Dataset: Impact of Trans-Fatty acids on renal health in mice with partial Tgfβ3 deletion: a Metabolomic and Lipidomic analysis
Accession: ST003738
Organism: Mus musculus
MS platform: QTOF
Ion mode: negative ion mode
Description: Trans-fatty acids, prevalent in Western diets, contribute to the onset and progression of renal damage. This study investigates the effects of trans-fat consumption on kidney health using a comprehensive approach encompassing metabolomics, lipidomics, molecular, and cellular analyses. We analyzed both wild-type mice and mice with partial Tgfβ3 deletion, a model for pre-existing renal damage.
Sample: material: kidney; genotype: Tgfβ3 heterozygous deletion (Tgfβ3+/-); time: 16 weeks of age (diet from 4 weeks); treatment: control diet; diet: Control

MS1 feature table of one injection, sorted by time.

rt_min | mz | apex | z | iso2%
16.71 | 932.514 | 9.2e2 | - | -
16.75 | 751.494 | 1.6e3 | 1 | -
16.75 | 798.646 | 1.3e3 | - | -
16.76 | 946.587 | 3.5e3 | 1 | 41
16.76 | 924.589 | 2.1e3 | 1 | -
16.76 | 913.578 | 1.5e3 | - | -
16.76 | 786.430 | 1.2e3 | - | -
16.78 | 765.511 | 1.9e3 | - | -
16.78 | 788.560 | 1.6e3 | - | -
16.78 | 727.488 | 1.2e3 | - | -
16.78 | 74.991 | 1.1e3 | - | -
16.78 | 746.443 | 9.7e2 | - | -
16.78 | 150.010 | 8.9e2 | - | -
16.80 | 844.649 | 2.7e3 | 1 | -
16.80 | 353.202 | 2.6e3 | - | -
16.80 | 717.439 | 1.4e3 | 1 | -
16.80 | 872.680 | 1.4e3 | 1 | -
16.81 | 794.463 | 2.7e3 | 1 | -
16.81 | 784.434 | 2.5e3 | 1 | -
16.81 | 352.854 | 1.2e3 | - | -
16.81 | 1168.793 | 1.2e3 | 1 | -
16.81 | 653.493 | 9.1e2 | - | -
16.83 | 753.558 | 2.9e3 | 1 | -
16.83 | 688.588 | 2.0e3 | 1 | -
16.83 | 650.967 | 9.8e2 | - | -
16.85 | 1032.719 | 3.2e3 | 1 | -
16.85 | 663.520 | 1.3e3 | - | -
16.85 | 792.383 | 1.2e3 | - | -
16.85 | 121.029 | 1.1e3 | - | -
16.85 | 986.713 | 1.1e3 | - | -
16.86 | 800.556 | 1.1e3 | - | -
16.88 | 830.664 | 3.4e3 | 1 | -
16.90 | 876.678 | 2.6e3 | 1 | -
16.91 | 225.007 | 1.0e3 | - | -
16.93 | 737.492 | 1.0e3 | - | -
16.95 | 777.559 | 3.3e3 | - | -
16.95 | 914.578 | 9.6e2 | - | -
16.96 | 796.574 | 1.8e3 | - | -
16.96 | 890.581 | 1.0e3 | - | -
16.96 | 243.890 | 9.7e2 | - | -
16.96 | 1179.780 | 9.2e2 | - | -
16.98 | 868.607 | 1.2e3 | - | -
17.00 | 606.039 | 2.1e3 | - | -
17.01 | 904.615 | 2.3e3 | 1 | 43
17.01 | 1178.778 | 1.3e3 | - | -
17.01 | 756.075 | 8.9e2 | - | -
17.03 | 967.102 | 1.6e3 | - | -
17.03 | 158.892 | 9.3e2 | - | -
17.05 | 874.602 | 2.7e3 | 1 | 33
17.05 | 532.020 | 2.5e3 | - | -
17.05 | 255.010 | 1.1e3 | - | -
17.05 | 1022.180 | 1.0e3 | - | -
17.05 | 140.900 | 9.1e2 | - | -
17.05 | 521.992 | 9.0e2 | - | -
17.06 | 281.007 | 2.3e3 | - | -
17.06 | 892.086 | 9.6e2 | 1 | -
17.08 | 770.569 | 2.4e3 | 1 | -
17.08 | 968.101 | 1.7e3 | - | -
17.08 | 256.935 | 1.3e3 | - | -
17.08 | 1026.127 | 1.1e3 | 1 | 107
17.08 | 744.048 | 1.0e3 | - | -
17.11 | 122.931 | 9.4e2 | - | -
17.13 | 355.029 | 2.2e3 | - | -
17.13 | 772.583 | 1.2e3 | - | -
17.15 | 1198.802 | 1.7e3 | 1 | -
17.15 | 702.544 | 1.7e3 | 1 | -
17.15 | 1036.157 | 1.3e3 | - | -
17.15 | 969.100 | 1.3e3 | - | -
17.16 | 968.579 | 2.0e3 | 1 | -
17.16 | 1024.661 | 1.3e3 | 1 | -
17.16 | 932.597 | 1.2e3 | - | -
17.16 | 97.932 | 1.1e3 | - | -
17.18 | 160.990 | 1.8e3 | - | -
17.18 | 816.610 | 1.4e3 | - | -
17.18 | 166.994 | 9.2e2 | - | -
17.18 | 899.637 | 8.9e2 | - | -
17.21 | 527.447 | 1.3e3 | 1 | -
17.21 | 225.007 | 9.9e2 | - | -
17.23 | 898.633 | 2.0e3 | - | -
17.23 | 703.491 | 1.1e3 | - | -
17.23 | 722.443 | 1.1e3 | - | -
17.23 | 1036.566 | 9.5e2 | - | -
17.25 | 727.495 | 1.7e3 | - | -
17.25 | 685.562 | 1.6e3 | - | -
17.25 | 777.415 | 1.5e3 | - | -
17.25 | 352.858 | 1.4e3 | - | -
17.25 | 750.405 | 9.3e2 | - | -
17.26 | 693.440 | 1.8e3 | 1 | -
17.26 | 762.432 | 1.6e3 | 1 | -
17.26 | 1084.711 | 1.2e3 | 1 | -
17.28 | 760.434 | 3.0e3 | - | -
17.28 | 770.463 | 2.8e3 | 1 | -
17.28 | 741.510 | 2.6e3 | 1 | -
17.28 | 90.905 | 1.2e3 | - | -
17.28 | 194.923 | 9.7e2 | - | -
17.28 | 818.632 | 9.2e2 | - | -
17.30 | 1074.926 | 1.0e3 | - | -
17.30 | 754.357 | 1.0e3 | - | -
17.30 | 860.682 | 9.2e2 | - | -
17.30 | 68.996 | 9.1e2 | - | -
17.31 | 897.631 | 3.3e3 | - | -
17.31 | 965.618 | 1.3e3 | 1 | -
17.31 | 158.892 | 1.0e3 | - | -
17.33 | 761.438 | 1.5e3 | - | -
17.33 | 61.989 | 1.0e3 | - | -
17.33 | 756.354 | 9.9e2 | - | -
17.35 | 686.566 | 8.9e2 | - | -
17.36 | 882.618 | 2.3e3 | - | -
17.36 | 723.577 | 9.5e2 | - | -
17.38 | 1337.867 | 8.9e2 | 1 | -
17.40 | 1051.151 | 2.5e3 | - | -
17.43 | 817.641 | 2.6e3 | - | -
17.43 | 796.573 | 1.1e3 | - | -
17.43 | 166.866 | 1.1e3 | - | -
17.43 | 1047.937 | 9.9e2 | - | -
17.43 | 596.010 | 9.5e2 | - | -
17.45 | 1037.158 | 1.3e3 | 1 | 53
17.45 | 844.547 | 1.1e3 | - | -
17.46 | 992.636 | 8.9e2 | - | -
17.48 | 310.964 | 1.3e3 | - | -
17.48 | 165.939 | 9.5e2 | - | -
17.50 | 904.617 | 2.8e3 | 1 | 37
17.50 | 1026.127 | 1.0e3 | - | -
17.51 | 854.671 | 2.9e3 | - | -
17.51 | 818.644 | 1.5e3 | - | -
17.51 | 374.956 | 1.3e3 | - | -
17.53 | 858.664 | 2.5e3 | 1 | -
17.53 | 1052.149 | 2.2e3 | - | -
17.53 | 533.021 | 1.1e3 | - | -
17.53 | 670.029 | 1.1e3 | - | -
17.53 | 160.842 | 9.8e2 | - | -
17.53 | 1051.943 | 9.0e2 | - | -
17.55 | 654.560 | 2.5e3 | 1 | 40
17.55 | 847.652 | 1.5e3 | 1 | -
17.55 | 328.980 | 9.6e2 | - | -
17.55 | 128.933 | 9.4e2 | - | -
17.56 | 681.579 | 2.7e3 | - | -
17.56 | 618.583 | 1.4e3 | - | -
17.56 | 732.575 | 1.3e3 | 1 | -
17.56 | 1023.181 | 9.0e2 | - | -
17.58 | 753.477 | 2.6e3 | 1 | -
17.58 | 746.525 | 1.7e3 | - | -
17.58 | 295.992 | 9.4e2 | - | -
17.60 | 923.647 | 3.7e3 | 1 | -
17.60 | 681.057 | 1.2e3 | - | -
17.60 | 796.554 | 1.1e3 | - | -
17.61 | 991.633 | 1.4e3 | - | -
17.61 | 140.900 | 9.0e2 | - | -
17.63 | 890.692 | 3.4e3 | 1 | -
17.63 | 960.605 | 1.5e3 | - | -
17.63 | 790.546 | 9.0e2 | - | -
17.65 | 329.029 | 1.3e3 | - | -
17.65 | 838.400 | 9.9e2 | - | -
17.65 | 521.992 | 9.6e2 | - | -
17.66 | 684.614 | 2.9e3 | 1 | -
17.66 | 848.430 | 1.3e3 | - | -
17.66 | 895.623 | 1.0e3 | - | -
17.68 | 837.558 | 2.1e3 | - | -
17.68 | 858.456 | 1.2e3 | - | -
17.70 | 876.690 | 1.8e3 | 1 | -
17.70 | 961.608 | 1.0e3 | - | -
17.71 | 859.625 | 2.1e3 | - | -
17.71 | 219.968 | 1.5e3 | - | -
17.71 | 730.572 | 1.1e3 | - | -
17.71 | 782.371 | 1.1e3 | - | -
17.71 | 180.918 | 9.8e2 | - | -
17.71 | 209.928 | 9.2e2 | - | -
17.73 | 1050.150 | 2.6e3 | - | -
17.73 | 767.531 | 2.2e3 | 1 | -
17.73 | 180.899 | 1.0e3 | - | -
17.73 | 748.458 | 8.8e2 | - | -
17.75 | 780.371 | 9.3e2 | - | -
17.75 | 228.991 | 9.2e2 | - | -
17.76 | 1095.932 | 2.4e3 | - | -
17.76 | 719.456 | 1.5e3 | 1 | -
17.76 | 729.505 | 9.5e2 | - | -
17.78 | 786.450 | 3.0e3 | 1 | 45
17.78 | 796.479 | 2.8e3 | 1 | -
17.78 | 1180.792 | 1.9e3 | 1 | -
17.80 | 737.593 | 1.4e3 | - | -
17.80 | 1050.939 | 1.3e3 | - | -
17.81 | 753.506 | 1.9e3 | 1 | -
17.81 | 758.591 | 1.8e3 | 1 | -
17.81 | 665.536 | 9.2e2 | - | -
17.83 | 680.575 | 3.6e3 | - | -
17.83 | 772.540 | 1.8e3 | 1 | -
17.83 | 682.577 | 1.7e3 | 1 | -
17.85 | 707.593 | 3.2e3 | 1 | -
17.85 | 790.532 | 2.7e3 | 1 | 39
17.85 | 820.480 | 2.3e3 | 1 | -
17.85 | 644.598 | 1.3e3 | - | -
17.85 | 679.507 | 1.3e3 | - | -
17.85 | 74.991 | 9.3e2 | - | -
17.86 | 815.403 | 2.2e3 | - | -
17.86 | 812.457 | 1.5e3 | - | -
17.86 | 817.401 | 1.4e3 | - | -
17.86 | 743.457 | 1.3e3 | - | -
17.86 | 777.509 | 9.7e2 | - | -
17.88 | 140.900 | 9.6e2 | - | -
17.90 | 689.536 | 1.5e3 | 1 | -
17.90 | 922.658 | 9.1e2 | - | -
17.91 | 806.506 | 2.4e3 | 1 | -
17.93 | 816.399 | 3.2e3 | - | -
17.93 | 1030.932 | 2.5e3 | - | -
17.93 | 818.398 | 1.0e3 | - | -
17.93 | 858.521 | 8.9e2 | - | -
17.95 | 710.629 | 2.5e3 | 1 | -
17.95 | 883.625 | 1.3e3 | - | -
17.95 | 328.982 | 1.1e3 | - | -
17.96 | 176.951 | 1.2e3 | - | -
17.96 | 294.182 | 9.0e2 | - | -
17.98 | 524.971 | 1.4e3 | - | -
17.98 | 842.670 | 1.1e3 | - | -
17.98 | 218.869 | 8.9e2 | - | -
18.00 | 199.900 | 2.1e3 | - | -
18.00 | 956.610 | 1.1e3 | - | -
18.00 | 117.932 | 1.0e3 | - | -
18.00 | 189.932 | 9.0e2 | - | -
18.01 | 875.688 | 3.3e3 | - | -
18.03 | 802.570 | 2.1e3 | - | -
18.05 | 1026.128 | 1.1e3 | - | -
18.06 | 792.610 | 3.0e3 | 1 | -
18.06 | 90.905 | 9.7e2 | - | -
18.08 | 1018.740 | 2.9e3 | 1 | 24
18.08 | 1040.124 | 1.7e3 | - | -
18.08 | 780.583 | 1.4e3 | - | -
18.08 | 121.029 | 9.0e2 | - | -
18.10 | 876.623 | 2.8e3 | 1 | 31
18.11 | 803.574 | 1.1e3 | - | -
18.11 | 1071.704 | 1.0e3 | - | -
18.11 | 864.685 | 1.0e3 | - | -
18.13 | 911.647 | 1.0e3 | - | -
18.13 | 1044.118 | 1.0e3 | - | -
18.13 | 122.931 | 8.9e2 | - | -
18.15 | 754.575 | 1.3e3 | - | -
18.15 | 772.584 | 1.3e3 | - | -
18.16 | 1070.701 | 1.7e3 | - | -
18.18 | 338.985 | 3.5e3 | - | -
18.18 | 863.684 | 1.2e3 | - | -
18.20 | 355.029 | 2.7e3 | 1 | -
18.20 | 976.584 | 1.2e3 | 1 | -
18.20 | 829.095 | 9.4e2 | - | -
18.21 | 225.006 | 9.4e2 | - | -
18.23 | 872.682 | 2.4e3 | 1 | -
18.23 | 1042.121 | 2.0e3 | 1 | -
18.23 | 771.638 | 1.8e3 | - | -
18.25 | 967.633 | 3.3e3 | 1 | 24
18.25 | 961.616 | 9.0e2 | - | -
18.26 | 1035.620 | 1.6e3 | 1 | -
18.26 | 821.630 | 1.3e3 | - | -
18.26 | 255.010 | 1.1e3 | - | -
18.26 | 826.677 | 1.1e3 | - | -
18.28 | 790.550 | 1.5e3 | - | -
18.28 | 766.400 | 1.2e3 | - | -
18.28 | 140.900 | 1.0e3 | - | -
18.28 | 969.100 | 8.9e2 | - | -
18.30 | 901.651 | 1.7e3 | - | -
18.30 | 1053.148 | 1.5e3 | - | -
18.30 | 884.632 | 1.0e3 | - | -
18.30 | 94.995 | 9.4e2 | - | -
18.31 | 299.935 | 2.3e3 | - | -
18.31 | 776.430 | 1.4e3 | - | -
18.31 | 962.609 | 1.1e3 | - | -
18.33 | 892.085 | 9.6e2 | - | -
18.35 | 777.523 | 1.2e3 | - | -
18.35 | 1054.147 | 9.6e2 | - | -
18.35 | 225.916 | 9.0e2 | - | -
18.35 | 180.916 | 8.9e2 | - | -
18.38 | 826.443 | 3.0e3 | 1 | 39
18.38 | 816.415 | 2.5e3 | 1 | 72
18.38 | 807.519 | 1.7e3 | - | -
18.38 | 782.512 | 1.0e3 | - | -
18.40 | 836.474 | 1.4e3 | 1 | -
18.40 | 812.465 | 9.9e2 | - | -
18.41 | 838.563 | 2.3e3 | - | -
18.41 | 672.955 | 1.0e3 | - | -
18.41 | 231.990 | 9.1e2 | - | -
18.43 | 683.595 | 2.6e3 | - | -
18.43 | 1041.124 | 1.7e3 | - | -
18.43 | 748.539 | 1.7e3 | - | -
18.43 | 698.630 | 1.1e3 | - | -
18.43 | 745.469 | 1.1e3 | - | -
18.43 | 728.640 | 8.9e2 | - | -
18.45 | 755.493 | 3.2e3 | 1 | 44
18.45 | 656.575 | 2.8e3 | 1 | 38
18.45 | 734.592 | 1.4e3 | - | -
18.45 | 533.021 | 1.2e3 | - | -
18.45 | 750.540 | 1.2e3 | 1 | -
18.46 | 754.656 | 1.1e3 | - | -
18.48 | 620.599 | 1.1e3 | - | -
18.51 | 974.620 | 1.9e3 | 1 | -
18.51 | 670.029 | 1.1e3 | - | -
18.53 | 459.002 | 1.4e3 | - | -
18.53 | 295.991 | 9.3e2 | - | -
18.55 | 250.145 | 9.2e2 | - | -
18.58 | 385.981 | 2.1e3 | - | -
18.60 | 1126.168 | 1.7e3 | - | -
18.60 | 173.871 | 9.1e2 | - | -
18.65 | 607.039 | 1.0e3 | - | -
18.65 | 161.894 | 9.4e2 | - | -
18.66 | 68.996 | 1.0e3 | - | -
18.66 | 682.056 | 9.0e2 | - | -
18.66 | 120.939 | 8.9e2 | - | -
18.70 | 682.591 | 3.6e3 | - | -
18.70 | 781.508 | 3.5e3 | - | -
18.70 | 709.609 | 3.4e3 | 1 | -
18.70 | 924.673 | 1.8e3 | - | -
18.70 | 684.592 | 1.6e3 | - | -
18.73 | 784.517 | 1.4e3 | - | -
18.73 | 646.614 | 1.2e3 | - | -
18.73 | 713.594 | 9.9e2 | - | -
18.73 | 381.232 | 9.8e2 | - | -
18.75 | 793.542 | 1.0e3 | - | -
18.76 | 802.445 | 3.1e3 | 1 | 44
18.76 | 757.519 | 1.5e3 | 1 | -
18.76 | 812.474 | 1.4e3 | 1 | -
18.76 | 217.861 | 9.6e2 | - | -
18.76 | 166.995 | 9.5e2 | - | -
18.78 | 792.416 | 2.5e3 | 1 | 76
18.78 | 110.978 | 1.4e3 | - | -
18.78 | 837.550 | 1.1e3 | - | -
18.81 | 1052.691 | 1.7e3 | - | -
18.81 | 339.988 | 1.3e3 | - | -
18.81 | 744.048 | 9.2e2 | - | -
18.83 | 839.567 | 1.2e3 | - | -
18.83 | 160.986 | 1.2e3 | - | -
18.83 | 225.006 | 9.4e2 | - | -
18.85 | 460.001 | 1.0e3 | - | -
18.86 | 668.619 | 1.3e3 | - | -
18.86 | 94.995 | 1.1e3 | - | -
18.86 | 1053.694 | 1.1e3 | - | -
18.88 | 158.892 | 1.0e3 | - | -
18.88 | 696.968 | 9.8e2 | - | -
18.90 | 204.981 | 1.4e3 | - | -
18.90 | 534.019 | 9.9e2 | - | -
18.93 | 327.185 | 1.2e3 | - | -
18.95 | 797.653 | 1.3e3 | - | -
18.95 | 449.971 | 1.1e3 | - | -
18.96 | 860.636 | 1.3e3 | - | -
18.98 | 993.649 | 2.9e3 | 1 | -
18.98 | 958.623 | 9.7e2 | - | -
19.00 | 1061.636 | 1.3e3 | 1 | -
19.00 | 1128.165 | 9.3e2 | - | -
19.03 | 774.556 | 2.7e3 | - | -
19.03 | 760.606 | 2.6e3 | 1 | -
19.03 | 646.615 | 2.4e3 | 1 | -
19.03 | 771.480 | 1.4e3 | 1 | 74
19.03 | 1002.598 | 9.6e2 | - | -
19.03 | 859.523 | 8.9e2 | - | -
19.05 | 776.556 | 2.1e3 | 1 | -
19.05 | 1096.197 | 1.0e3 | - | -
19.05 | 762.586 | 9.1e2 | - | -
19.08 | 695.631 | 1.5e3 | - | -
19.10 | 294.182 | 1.0e3 | - | -
19.11 | 160.976 | 1.2e3 | - | -
19.11 | 256.935 | 1.0e3 | - | -
19.11 | 818.430 | 9.0e2 | - | -
19.13 | 765.622 | 1.2e3 | 1 | -
19.15 | 769.506 | 1.2e3 | - | -
19.15 | 1111.176 | 1.2e3 | - | -
19.15 | 1003.603 | 9.1e2 | - | -
19.16 | 779.545 | 1.5e3 | 1 | -
19.16 | 1102.142 | 1.3e3 | - | -
19.18 | 854.968 | 9.0e2 | - | -
19.20 | 1124.169 | 1.9e3 | - | -
19.20 | 738.662 | 9.4e2 | - | -
19.20 | 499.969 | 9.0e2 | - | -
19.21 | 1101.145 | 1.1e3 | - | -
19.21 | 697.609 | 9.9e2 | - | -
19.23 | 1112.171 | 1.0e3 | - | -
19.25 | 877.700 | 2.3e3 | 1 | -
19.26 | 270.974 | 9.5e2 | - | -
19.28 | 170.988 | 9.1e2 | - | -
19.30 | 1125.170 | 2.0e3 | - | -
19.30 | 913.662 | 1.8e3 | - | -
19.30 | 104.929 | 9.1e2 | - | -
19.31 | 1116.140 | 1.8e3 | 1 | -
19.31 | 836.549 | 1.4e3 | - | -
19.31 | 1127.168 | 1.2e3 | - | -
19.35 | 1100.146 | 1.2e3 | - | -
19.35 | 326.903 | 1.0e3 | - | -
19.36 | 920.650 | 9.6e2 | - | -
19.41 | 1104.134 | 9.2e2 | - | -
19.43 | 596.007 | 1.3e3 | - | -
19.45 | 262.859 | 9.4e2 | - | -
19.48 | 1115.144 | 1.5e3 | - | -
19.48 | 301.932 | 1.1e3 | - | -
19.48 | 776.958 | 9.1e2 | - | -
19.50 | 914.665 | 1.2e3 | - | -
19.50 | 1103.142 | 1.0e3 | - | -
19.51 | 836.559 | 1.2e3 | - | -
19.51 | 180.915 | 9.8e2 | - | -
19.53 | 370.003 | 1.6e3 | - | -
19.53 | 374.956 | 1.6e3 | - | -
19.53 | 330.952 | 1.2e3 | - | -
19.55 | 328.956 | 2.5e3 | - | -
19.55 | 904.654 | 9.9e2 | - | -
19.56 | 375.951 | 2.4e3 | - | -
19.56 | 521.992 | 1.3e3 | - | -
19.56 | 160.976 | 1.1e3 | - | -
